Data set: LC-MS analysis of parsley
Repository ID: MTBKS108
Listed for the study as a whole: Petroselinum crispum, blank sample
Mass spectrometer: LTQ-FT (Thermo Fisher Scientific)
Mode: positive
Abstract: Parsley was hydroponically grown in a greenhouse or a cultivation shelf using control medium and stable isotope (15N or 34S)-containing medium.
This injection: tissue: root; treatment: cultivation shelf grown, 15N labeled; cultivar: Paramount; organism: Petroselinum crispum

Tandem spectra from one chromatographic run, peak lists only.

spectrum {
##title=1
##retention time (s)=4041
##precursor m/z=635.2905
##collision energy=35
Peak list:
#1 197.0300,7
#2 205.1667,13
#3 209.0665,6
#4 233.0826,6
#5 247.2126,7
#6 297.0244,67
#7 301.1553,25
#8 309.0311,10
#9 323.2807,6
#10 324.3202,6
#11 335.2560,8
#12 350.1646,7
#13 351.0717,10
#14 356.7654,10
#15 357.3759,47
#16 359.2771,13
#17 383.2658,100
#18 385.3775,19
#19 401.2360,30
#20 418.2172,6
#21 419.2416,14
#22 431.2558,6
#23 486.3054,9
#24 487.2845,76
#25 505.1851,42
#26 506.2818,7
#27 559.4310,20
#28 617.3588,11
}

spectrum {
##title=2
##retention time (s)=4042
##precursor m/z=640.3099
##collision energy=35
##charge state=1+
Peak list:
#1 208.9920,7
#2 210.0782,4
#3 211.1821,6
#4 277.1759,6
#5 279.1547,3
#6 305.1683,3
#7 317.1586,4
#8 327.2056,3
#9 359.2907,12
#10 360.2675,20
#11 361.2408,56
#12 362.3343,11
#13 387.2896,6
#14 403.4054,3
#15 404.3779,7
#16 405.2906,14
#17 406.4589,3
#18 415.3157,3
#19 441.2392,3
#20 491.3804,9
#21 492.3719,3
#22 507.3314,6
#23 508.5306,27
#24 509.3619,100
#25 510.3834,13
#26 563.3401,11
#27 564.4096,3
#28 621.4343,7
}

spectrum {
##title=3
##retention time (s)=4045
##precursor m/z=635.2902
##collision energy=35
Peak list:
#1 193.1376,5
#2 197.1498,8
#3 205.1124,8
#4 233.1633,7
#5 247.0593,7
#6 261.2446,6
#7 277.2302,6
#8 297.2430,54
#9 301.0415,24
#10 309.1410,8
#11 323.2767,6
#12 335.1580,8
#13 351.2366,8
#14 355.4022,5
#15 357.2380,59
#16 359.2275,8
#17 375.1531,8
#18 383.2786,100
#19 385.3888,20
#20 401.3049,28
#21 419.2978,8
#22 431.2188,5
#23 487.2922,61
#24 505.2700,34
#25 506.3041,6
#26 559.3890,18
#27 603.3515,8
#28 617.5280,9
}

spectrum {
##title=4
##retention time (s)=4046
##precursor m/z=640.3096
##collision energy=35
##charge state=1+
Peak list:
#1 209.0589,5
#2 210.1100,3
#3 211.0856,6
#4 224.9987,2
#5 237.1535,3
#6 277.0957,5
#7 278.1141,2
#8 305.2460,2
#9 317.2393,4
#10 359.2490,15
#11 360.4033,26
#12 361.2819,56
#13 362.2871,7
#14 385.2316,3
#15 386.3380,3
#16 387.2756,8
#17 403.2960,4
#18 404.4001,7
#19 405.2883,15
#20 406.2672,3
#21 490.2672,3
#22 491.4006,13
#23 507.4061,9
#24 508.4727,28
#25 509.3012,100
#26 510.3358,17
#27 563.3848,9
#28 621.4406,7
}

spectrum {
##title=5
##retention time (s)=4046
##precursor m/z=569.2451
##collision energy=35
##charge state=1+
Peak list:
#1 178.9760,8
#2 181.0799,6
#3 273.1230,8
#4 275.2443,7
#5 277.2123,8
#6 291.2141,6
#7 308.9582,45
#8 317.2943,9
#9 327.1260,34
#10 403.4022,11
#11 405.3712,10
#12 420.4131,5
#13 421.2469,20
#14 438.4884,6
#15 439.3817,10
#16 448.3625,10
#17 449.3952,6
#18 475.2855,8
#19 493.3018,9
#20 495.4304,5
#21 506.3795,7
#22 507.3238,6
#23 523.2836,8
#24 524.3773,100
#25 525.4150,47
#26 550.3948,12
#27 551.3407,74
#28 559.6107,6
}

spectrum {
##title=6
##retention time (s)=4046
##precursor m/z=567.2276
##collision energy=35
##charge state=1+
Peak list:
#1 419.3279,2
#2 425.2519,2
#3 437.1655,3
#4 447.3896,8
#5 491.3888,5
#6 505.3804,5
#7 522.6376,11
#8 523.3969,100
#9 549.3712,4
}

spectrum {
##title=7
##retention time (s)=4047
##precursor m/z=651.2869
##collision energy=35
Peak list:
#1 185.1443,6
#2 224.9659,3
#3 253.2188,4
#4 271.1551,100
#5 299.1013,17
#6 311.0811,10
#7 313.1152,7
#8 317.2051,5
#9 325.1600,3
#10 329.0410,3
#11 353.2764,2
#12 417.3441,4
#13 433.2067,3
#14 447.0900,12
#15 461.3797,4
#16 475.4316,10
#17 485.4411,6
#18 501.2412,2
#19 502.7695,11
#20 503.4166,50
#21 519.2278,67
#22 521.1714,18
#23 557.0437,3
#24 565.2065,7
#25 575.3237,13
#26 607.4077,3
#27 632.3664,3
#28 633.3572,10
}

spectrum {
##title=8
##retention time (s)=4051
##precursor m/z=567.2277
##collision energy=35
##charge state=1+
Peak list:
#1 447.2932,8
#2 491.1419,2
#3 505.5048,4
#4 523.2650,100
}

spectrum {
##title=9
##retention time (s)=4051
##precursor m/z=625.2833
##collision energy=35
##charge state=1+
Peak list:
#1 477.3709,100
#2 495.0878,2
#3 607.3419,2
}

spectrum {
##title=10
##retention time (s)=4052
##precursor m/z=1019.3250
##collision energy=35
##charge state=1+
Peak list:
#1 537.2089,4
#2 543.2325,4
#3 570.3579,3
#4 571.2770,12
#5 612.4830,3
#6 613.3645,9
#7 646.3220,2
#8 647.2464,8
#9 667.2654,2
#10 671.4703,2
#11 701.3776,3
#12 725.1859,5
#13 742.3763,4
#14 743.3210,7
#15 777.3090,4
#16 795.4301,4
#17 801.4270,8
#18 812.5989,13
#19 813.4453,33
#20 870.3400,4
#21 871.4642,18
#22 888.5154,32
#23 889.3895,100
#24 925.3193,3
#25 942.4781,9
#26 943.3817,23
#27 1000.4302,3
#28 1001.4683,14
}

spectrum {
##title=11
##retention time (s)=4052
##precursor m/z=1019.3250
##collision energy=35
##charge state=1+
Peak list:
#1 537.2062,5
#2 543.3627,5
#3 571.2268,10
#4 572.2565,3
#5 613.2130,10
#6 647.2365,7
#7 671.4951,3
#8 701.2814,3
#9 725.4122,4
#10 743.2895,6
#11 777.2621,5
#12 801.3145,7
#13 813.3339,28
#14 814.3450,9
#15 871.4266,15
#16 872.5050,5
#17 889.3601,100
#18 890.3779,25
#19 925.3025,3
#20 943.3374,20
#21 944.4441,7
#22 1001.3981,12
#23 1002.4937,4
}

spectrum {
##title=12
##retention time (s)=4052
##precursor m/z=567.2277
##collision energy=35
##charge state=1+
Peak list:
#1 447.3712,6
#2 448.3480,2
#3 491.3248,2
#4 505.3350,4
#5 523.3650,100
#6 524.3559,28
}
